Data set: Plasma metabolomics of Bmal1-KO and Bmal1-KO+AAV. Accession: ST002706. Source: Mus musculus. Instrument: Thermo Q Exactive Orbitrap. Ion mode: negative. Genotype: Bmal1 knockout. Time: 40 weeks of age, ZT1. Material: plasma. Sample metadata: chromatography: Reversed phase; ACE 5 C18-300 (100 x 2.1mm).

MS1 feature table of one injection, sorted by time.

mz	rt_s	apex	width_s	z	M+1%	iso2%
550.643	43	1.7e5	3	-	-	-
808.396	43	1.7e5	1	-	-	-
398.739	43	1.7e5	2	-	-	-
614.546	43	1.6e5	2	-	-	-
812.388	43	1.6e5	2	-	-	-
844.430	43	1.6e5	1	-	-	-
688.526	43	1.5e5	2	-	-	-
345.858	43	1.5e5	2	-	-	-
640.597	43	1.3e5	1	-	-	-
410.720	43	9.4e5	3	-	-	-
602.567	43	9.2e5	2	-	-	-
578.560	43	6.8e5	4	-	-	-
586.592	43	6.3e5	3	-	-	-
528.633	43	5.0e5	3	-	-	-
588.589	43	4.8e5	3	-	-	-
584.595	43	4.5e5	3	-	-	-
466.681	43	4.2e5	3	-	-	-
356.756	43	4.2e5	3	-	-	-
580.557	43	3.7e5	3	-	-	-
660.526	43	3.3e5	2	-	-	-
572.611	43	3.0e5	2	-	-	-
854.371	43	2.7e5	1	-	-	-
456.698	43	2.6e5	3	-	-	-
830.363	43	2.5e5	2	-	-	-
588.543	43	2.4e5	3	-	-	-
130.889	43	1.7e5	1	-	-	-
834.399	43	1.7e5	2	-	-	-
862.402	43	1.6e5	2	-	-	-
582.555	43	1.6e5	3	-	-	-
866.349	43	1.6e5	2	-	-	-
532.627	43	1.6e5	2	-	-	-
448.664	43	1.3e5	3	-	-	-
214.836	43	8.0e5	4	-	-	-
600.570	43	6.3e5	2	-	-	-
290.766	43	5.4e5	3	-	-	-
526.635	43	5.0e5	3	-	-	-
562.582	43	4.5e5	3	-	-	-
274.792	43	4.3e5	3	-	-	-
828.364	43	3.8e5	3	-	-	-
694.473	43	3.3e5	2	-	-	-
676.500	43	3.2e5	2	-	-	-
852.375	43	3.0e5	2	-	-	-
720.478	43	2.2e5	2	-	-	-
878.375	43	2.1e5	2	-	-	-
648.495	43	2.0e5	3	-	-	-
598.572	43	1.9e5	2	-	-	-
886.317	43	1.7e5	2	-	-	-
860.401	43	1.6e5	2	-	-	-
146.983	43	1.4e5	2	-	-	-
632.565	43	1.2e5	2	-	-	-
590.541	43	8.7e5	3	-	-	-
618.541	43	8.0e5	2	-	-	-
412.718	43	7.8e5	3	-	-	-
428.691	43	7.6e5	3	-	-	-
596.532	43	6.9e5	3	-	-	-
604.564	43	6.6e5	2	-	-	-
574.566	43	6.3e5	4	-	-	-
504.623	43	5.7e5	2	-	-	-
616.544	43	5.2e5	2	-	-	-
482.656	43	4.9e5	2	-	-	-
558.587	43	4.8e5	2	-	-	-
156.877	43	4.6e5	4	-	-	-
628.571	43	4.5e5	2	-	-	-
650.493	43	4.1e5	3	-	-	-
546.605	43	4.0e5	3	-	-	-
826.367	43	3.9e5	2	-	-	-
862.313	43	3.7e5	3	-	-	-
606.562	43	3.0e5	2	-	-	-
364.699	43	2.9e5	3	-	-	-
846.338	43	2.9e5	3	-	-	-
598.529	43	2.7e5	3	-	-	-
824.369	43	2.5e5	3	-	-	-
604.518	43	2.3e5	2	-	-	-
590.587	43	2.3e5	2	-	-	-
572.568	43	2.0e5	2	-	-	-
540.614	43	1.8e5	2	-	-	-
556.590	43	1.8e5	3	-	-	-
524.639	43	1.5e5	3	-	-	-
608.557	43	1.5e5	2	-	-	-
610.509	44	9.6e5	3	-	-	-
492.595	44	9.2e5	3	-	-	-
426.694	44	9.2e5	3	-	-	-
370.733	44	8.5e5	2	-	-	-
478.619	44	8.4e5	3	-	-	-
356.710	44	8.2e5	4	-	-	-
502.625	44	8.2e5	2	-	-	-
298.798	44	7.8e5	3	-	-	-
576.563	44	7.7e5	4	-	-	-
366.738	44	7.4e5	2	-	-	-
230.810	44	7.4e5	5	-	-	-
374.681	44	7.4e5	3	-	-	-
620.539	44	7.3e5	2	-	-	-
606.515	44	7.2e5	3	-	-	-
362.701	44	6.8e5	4	-	-	-
624.486	44	6.6e5	2	-	-	-
500.628	44	6.6e5	3	-	-	-
626.484	44	6.3e5	3	-	-	-
376.678	44	6.2e5	3	-	-	-
544.609	44	6.0e5	2	-	-	-
612.506	44	6.0e5	3	-	-	-
634.516	44	5.9e5	2	-	-	-
560.585	44	5.7e5	3	-	-	-
516.606	44	5.1e5	4	-	-	-
430.688	44	4.7e5	2	-	-	-
510.567	44	4.2e5	2	-	-	-
632.517	44	4.1e5	2	-	-	-
622.490	44	3.8e5	2	-	-	-
874.285	44	3.6e5	2	-	-	-
372.730	44	3.5e5	2	-	-	-
306.740	44	3.4e5	2	-	-	-
530.630	44	3.3e5	3	-	-	-
868.348	44	3.3e5	2	-	-	-
622.534	44	3.2e5	2	-	-	-
876.289	44	3.0e5	3	-	-	-
440.673	44	3.0e5	2	-	-	-
382.715	44	3.0e5	2	-	-	-
678.498	44	2.9e5	2	-	-	-
640.459	44	2.8e5	2	-	-	-
614.503	44	2.8e5	3	-	-	-
654.489	44	2.8e5	3	-	-	-
644.455	44	2.4e5	2	-	-	-
490.644	44	2.2e5	2	-	-	-
430.642	44	2.2e5	3	-	-	-
448.613	44	2.0e5	2	-	-	-
548.603	44	1.9e5	2	-	-	-
390.655	44	1.8e5	1	-	-	-
474.669	44	1.8e5	2	-	-	-
752.430	44	1.8e5	2	-	-	-
712.447	44	1.8e5	3	-	-	-
392.651	44	1.7e5	2	-	-	-
684.533	44	1.5e5	2	-	-	-
332.750	44	1.5e5	1	-	-	-
504.576	44	1.5e5	1	-	-	-
894.350	44	1.5e5	1	-	-	-
658.526	44	1.4e5	2	-	-	-
432.686	44	1.4e5	2	-	-	-
664.472	44	1.3e5	1	-	-	-
638.462	44	1.3e5	2	-	-	-
524.543	44	1.3e5	1	-	-	-
343.861	44	1.3e5	2	-	-	-
494.593	44	7.2e5	3	-	-	-
490.598	44	7.1e5	3	-	-	-
442.671	44	6.7e5	3	-	-	-
488.647	44	6.7e5	2	-	-	-
314.725	44	6.7e5	3	-	-	-
384.712	44	6.3e5	2	-	-	-
542.611	44	4.8e5	2	-	-	-
508.569	44	4.3e5	2	-	-	-
628.480	44	4.2e5	2	-	-	-
496.590	44	3.8e5	3	-	-	-
372.684	44	3.8e5	3	-	-	-
258.764	44	3.5e5	2	-	-	-
378.675	44	3.5e5	3	-	-	-
506.572	44	3.4e5	3	-	-	-
692.475	44	3.2e5	2	-	-	-
246.784	44	3.2e5	2	-	-	-
884.323	44	2.9e5	2	-	-	-
878.285	44	2.9e5	2	-	-	-
642.549	44	2.8e5	2	-	-	-
488.602	44	2.8e5	3	-	-	-
642.458	44	2.6e5	2	-	-	-
646.546	44	2.5e5	2	-	-	-
114.894	44	2.4e5	4	-	-	-
850.375	44	2.3e5	2	-	-	-
662.522	44	2.2e5	2	-	-	-
256.767	44	2.1e5	2	-	-	-
750.432	44	1.9e5	2	-	-	-
892.263	44	1.9e5	2	-	-	-
718.483	44	1.8e5	2	-	-	-
902.296	44	1.8e5	3	-	-	-
882.317	44	1.6e5	1	-	-	-
690.473	44	1.5e5	1	-	-	-
704.501	44	1.4e5	2	-	-	-
838.340	44	1.2e5	1	-	-	-
444.669	44	6.1e5	4	-	-	-
636.514	44	5.1e5	2	-	-	-
424.698	44	4.6e5	2	-	-	-
386.710	44	4.4e5	2	-	-	-
320.717	44	3.9e5	4	-	-	-
172.022	44	3.7e5	2	-	-	-
498.631	44	3.2e5	2	-	-	-
638.512	44	2.8e5	3	-	-	-
260.761	44	2.3e5	2	-	-	-
564.580	44	2.2e5	2	-	-	-
870.353	44	2.1e5	1	-	-	-
734.459	44	1.9e5	2	-	-	-
142.012	44	1.8e5	2	-	-	-
438.631	44	1.6e5	3	-	-	-
674.500	44	1.4e5	2	-	-	-
582.597	44	1.3e5	2	-	-	-
570.522	44	1.3e5	2	-	-	-
252.819	44	8.4e5	2	-	-	-
250.822	44	7.7e5	2	-	-	-
378.765	44	6.7e5	3	-	-	-
436.723	44	5.4e5	3	-	-	-
512.655	44	4.3e5	3	-	-	-
626.573	44	4.3e5	2	-	-	-
314.772	44	4.1e5	2	-	-	-
644.548	44	4.0e5	2	-	-	-
568.616	44	3.6e5	3	-	-	-
